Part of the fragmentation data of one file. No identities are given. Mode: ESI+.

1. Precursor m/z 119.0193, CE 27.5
101.0256 100
119.0192 28
83.0151 18
96.0298 10
100.0249 9
105.0349 7
59.9995 5
82.0325 5
69.0456 5
78.0100 4
73.0272 4
87.0247 3
82.0143 2
77.0090 1
58.9985 1

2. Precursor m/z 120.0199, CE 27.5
102.0224 100
84.0120 19
60.9586 9
120.0202 9
60.9962 7
79.0067 5
100.0249 5
88.0237 3
97.0288 2
118.0352 2
56.9658 2
97.0173 1
79.0186 1

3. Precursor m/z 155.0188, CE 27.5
100.0248 100
118.0351 40
113.9640 27
72.9379 21
82.0145 18
131.0190 12
131.9743 12
90.9482 10
114.0402 9
132.0506 6
132.0197 5
119.0191 4
84.0814 4
112.0761 3
155.0190 3
123.0403 3
113.0086 2
138.0186 2
149.9720 2
58.9985 2
138.0550 2
94.0656 2
131.9619 2
149.0296 2
77.0090 1
108.9586 1
127.1232 1
141.0511 1

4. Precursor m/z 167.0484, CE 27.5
144.0323 100
121.0166 94
103.0064 27
162.0427 24
139.0269 22
126.0218 10
120.0200 4
102.0223 3
143.0357 3
84.9962 1

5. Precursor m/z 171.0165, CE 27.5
56.9658 100
84.0450 77
130.0502 68
84.0813 65

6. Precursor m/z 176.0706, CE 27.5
176.0706 100
148.0756 2
98.9757 1

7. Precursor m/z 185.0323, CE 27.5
119.0190 100
131.0194 84
60.0817 78
149.0706 77
84.9961 64
67.1002 57

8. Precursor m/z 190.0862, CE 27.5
190.0863 100
175.0629 1

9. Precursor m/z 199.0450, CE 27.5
187.0453 100
119.0192 64
199.0449 29
140.0471 25
101.0088 21
175.0455 15
137.0296 14
176.0469 11
145.0348 10
98.9760 9
169.0518 7
163.0453 7
169.0348 5
95.0495 4
116.9723 4
131.0191 4
157.0342 4
146.0363 3
123.0445 3
164.0464 3
175.9859 3
182.0453 3
173.0289 2
116.9865 2
67.0550 2
171.0506 2
181.1083 2
72.0813 2

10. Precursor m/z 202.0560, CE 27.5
119.0191 100
142.0353 56
161.0293 56
179.0403 52
137.0296 20
184.0556 14
171.9677 13

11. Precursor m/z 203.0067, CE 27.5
179.9907 100
156.9747 61
198.0011 46
174.9852 31
120.0199 10
138.9643 6
161.9806 6
119.0191 5
114.0551 5
143.0359 5
162.0303 2
102.0554 2
161.0294 1
102.0095 1
125.0253 1
180.0409 1
155.8734 1
115.0694 1
161.0466 1

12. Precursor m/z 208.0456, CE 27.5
185.0295 100
144.0322 85
121.0166 39
208.0454 23
162.0426 17
203.0401 16
139.0270 13
167.0190 9
103.0063 8
119.0191 7
157.0345 6
120.0198 5
126.0220 5
162.0308 4
143.0362 2
190.0356 1
131.0187 1
126.8543 1

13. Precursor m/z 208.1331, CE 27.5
208.1331 100
58.0660 60
162.0546 12
165.0909 9
163.0386 4
146.0599 3
190.0498 3
166.9661 2
193.1102 1
113.0599 1
135.0441 1
193.0729 1
122.9767 1
184.9767 1

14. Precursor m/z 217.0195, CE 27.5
145.0346 100
119.0192 67
163.0452 25
189.0247 23
101.0090 20
137.0293 13
103.0248 9
131.0193 9
127.0244 8
171.0139 7
207.0356 4
217.0190 4
174.9852 3
175.0390 3
121.0345 3
147.0140 3
120.0324 3
193.0202 3
156.9748 2
85.0143 2
146.0482 2
131.0489 2
121.0169 2
194.9070 2
54.0234 1

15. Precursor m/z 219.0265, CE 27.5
129.0144 100
173.0295 88
219.0269 65
196.0456 53
214.0571 47
178.9984 40

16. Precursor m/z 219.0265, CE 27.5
219.0282 100
119.0194 90
201.0244 59
109.0179 46
61.0850 43

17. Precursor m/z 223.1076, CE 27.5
164.0706 100
223.1073 4

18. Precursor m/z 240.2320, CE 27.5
175.9852 100
116.9722 64
240.2320 30
157.9746 24
131.9955 22
152.9693 18
199.0012 8
134.9588 6
72.0451 6
98.9757 5
83.0862 5
69.0708 5
176.0215 4
57.0709 4
98.9618 4
170.9794 3
97.1017 3
71.0863 3
134.9966 3
139.9877 3
75.9461 2
121.1012 2
205.1947 2
223.2061 2
57.9357 1
85.1018 1
95.0861 1
55.0552 1

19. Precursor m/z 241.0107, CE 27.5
58.0660 100
84.0816 73
196.0972 70
128.1073 52

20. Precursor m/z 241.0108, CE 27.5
241.0110 100
58.0661 21
160.9342 20

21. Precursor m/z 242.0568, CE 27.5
242.0577 100
95.0861 5
189.1640 4
153.0196 4
81.0706 4
109.1016 4
145.9087 4
74.0726 3
85.0718 3

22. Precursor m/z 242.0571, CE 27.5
242.0569 100
95.0862 7
153.0187 7
81.0707 5
67.0551 5
119.0856 4
161.1329 4
224.1661 4
91.0021 4
93.0698 4
157.8144 4

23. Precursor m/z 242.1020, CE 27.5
128.0708 100
156.0654 94
242.1001 61
99.0445 41
144.0655 15
142.0862 6
142.0492 5
112.0752 4
56.0502 1
55.0551 1
87.0443 1
136.0609 1
84.0813 1
196.1311 1

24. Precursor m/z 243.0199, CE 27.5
219.0199 100
160.0454 79
220.0213 66
243.0172 42
177.0090 28
119.0192 26
142.0353 13
178.0562 9
201.0250 8
217.0405 8
137.0298 7
65.0810 6
99.0442 6
225.0726 6

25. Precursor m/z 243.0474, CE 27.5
163.0449 100
243.0482 97
159.9562 81
145.0343 62
197.1645 43
193.0558 38
177.9667 37
219.9777 31
175.0459 29
127.0000 19
139.0365 18
157.0348 10
112.9673 10
99.9719 9
201.0242 9
115.9666 8
71.9407 7
147.0136 7
181.0558 7
199.0569 7
110.0719 7
96.9718 6
131.0190 6
147.9934 6
183.0141 6
94.0657 6
117.0399 5
237.9876 5

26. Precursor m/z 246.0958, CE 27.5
73.0292 100
223.0934 61
238.0533 33
165.0913 26
55.0188 21
239.0613 15
149.0602 14
164.0834 14
150.0677 10
141.0514 9
151.0752 9
208.0968 4
220.0410 4
163.0751 3
197.0269 3
222.0597 3
105.0699 2
192.1011 2
191.0705 2
168.9027 2
57.0581 2
236.8315 2
69.9766 2
84.0469 2
54.0465 2

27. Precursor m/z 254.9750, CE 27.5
254.9749 100
183.7320 76
131.2584 72
62.8737 71
59.1040 61
55.4895 59

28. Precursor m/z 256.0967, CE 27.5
256.0967 100
241.0723 1
226.0864 1

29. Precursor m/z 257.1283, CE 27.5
257.1283 100
229.0970 4

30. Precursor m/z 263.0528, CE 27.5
161.0295 100
143.0190 55
173.0298 36
155.0192 22
191.0400 21
203.0396 19
119.0193 13
131.0190 13
185.0293 9
217.1259 9
245.1211 4
101.0090 4
179.0393 4
113.0086 3
221.0502 3
197.0307 3
160.0909 2
141.9971 2
84.0033 2
72.0816 2
79.9942 2
70.9086 2
83.9710 2
53.0766 1

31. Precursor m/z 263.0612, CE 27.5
161.0295 100
143.0190 48
203.0401 21
263.0589 18
173.0295 17
119.0192 13
191.0400 10
155.0189 7
131.0191 7
101.0086 4
185.0293 4
221.0506 3
179.0402 2
157.0345 2
137.0292 2
113.0087 2

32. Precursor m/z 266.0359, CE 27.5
261.0304 100
219.0200 20
243.0189 12
201.0075 6
201.0250 4
220.0201 4
177.0103 3
119.0191 2
116.9862 2
182.9979 2
219.9450 1
85.0293 1

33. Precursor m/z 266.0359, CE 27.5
261.0304 100
219.0200 20
243.0189 12
201.0075 6
201.0250 4
220.0201 4
177.0103 3
119.0191 2
116.9862 2
182.9979 2
219.9450 1
85.0293 1

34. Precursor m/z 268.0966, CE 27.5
268.0968 100
136.0621 3
253.0719 3
174.0550 2
225.0788 1
236.0789 1
224.0716 1

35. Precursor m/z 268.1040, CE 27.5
136.0619 100
268.1042 7

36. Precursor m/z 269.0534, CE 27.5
269.0536 100
149.0712 12
251.1223 8
136.9406 7
131.0604 7
99.0639 6
96.0553 6
164.9341 6
60.9229 5

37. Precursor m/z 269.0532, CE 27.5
269.0534 100
251.1200 10
183.1129 8
97.0767 6
87.0446 6
119.9174 5
129.9832 4

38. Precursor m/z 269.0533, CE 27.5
269.0532 100
156.0772 4
240.0765 3
251.0426 3
146.0217 3
58.0304 3

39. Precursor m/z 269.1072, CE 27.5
136.0619 100
137.0663 82
269.1068 17

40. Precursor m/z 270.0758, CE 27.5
270.0759 100
255.0518 3
105.0706 1

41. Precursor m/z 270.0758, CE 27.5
270.0759 100
255.0518 3
105.0706 1

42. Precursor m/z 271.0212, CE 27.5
271.0214 100
122.0685 51
87.0447 35
81.0340 31
97.0287 27
121.0649 25
134.0596 24
109.0845 23
123.0948 22
191.9023 21

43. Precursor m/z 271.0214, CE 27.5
271.0220 100
127.0393 22
108.0445 19
147.0447 15
254.0656 15
122.0240 11
82.9319 11
87.0448 11
230.9364 10
126.0555 10
165.1533 10
95.0611 10
179.2024 10

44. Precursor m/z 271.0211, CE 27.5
271.0215 100
55.9464 13
245.9592 13
181.0578 12
55.9995 9

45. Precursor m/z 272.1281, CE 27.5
272.1265 100
257.1044 44
256.0969 27
228.1020 26
98.0607 7
242.0806 6
109.1011 4
240.0997 3
107.0493 2
121.0646 2
257.0766 2
86.0605 1
257.1318 1
87.0444 1
254.1742 1
214.0858 1
144.8684 1
239.7450 1
70.0659 1

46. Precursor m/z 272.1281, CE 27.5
272.1265 100
257.1044 44
256.0969 27
228.1020 26
98.0607 7
242.0806 6
109.1011 4
240.0997 3
107.0493 2
121.0646 2
257.0766 2
86.0605 1
257.1318 1
87.0444 1
254.1742 1
214.0858 1
144.8684 1
239.7450 1
70.0659 1

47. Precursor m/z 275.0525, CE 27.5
275.0561 100
169.0349 16
113.0713 12
119.0185 11
145.0341 11
187.0452 11
170.0134 10
60.0030 9
80.8706 9
62.9514 8
61.9735 8

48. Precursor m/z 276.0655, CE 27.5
276.0655 100
93.0702 2
145.1013 1
85.8939 1

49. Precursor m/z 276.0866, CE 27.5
216.0656 100
276.0869 10

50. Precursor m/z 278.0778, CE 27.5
278.0811 100
263.0554 2
162.7268 1
137.9887 1
69.3053 1
75.2874 1
58.6874 1

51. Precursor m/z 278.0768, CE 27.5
278.0809 100
182.0112 2
235.0626 1
247.6928 1
83.3027 1
265.6898 1
58.6542 1
82.3882 1
90.4859 1

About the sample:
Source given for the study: Coptis chinensis
Acquired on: Q Exactive
Title: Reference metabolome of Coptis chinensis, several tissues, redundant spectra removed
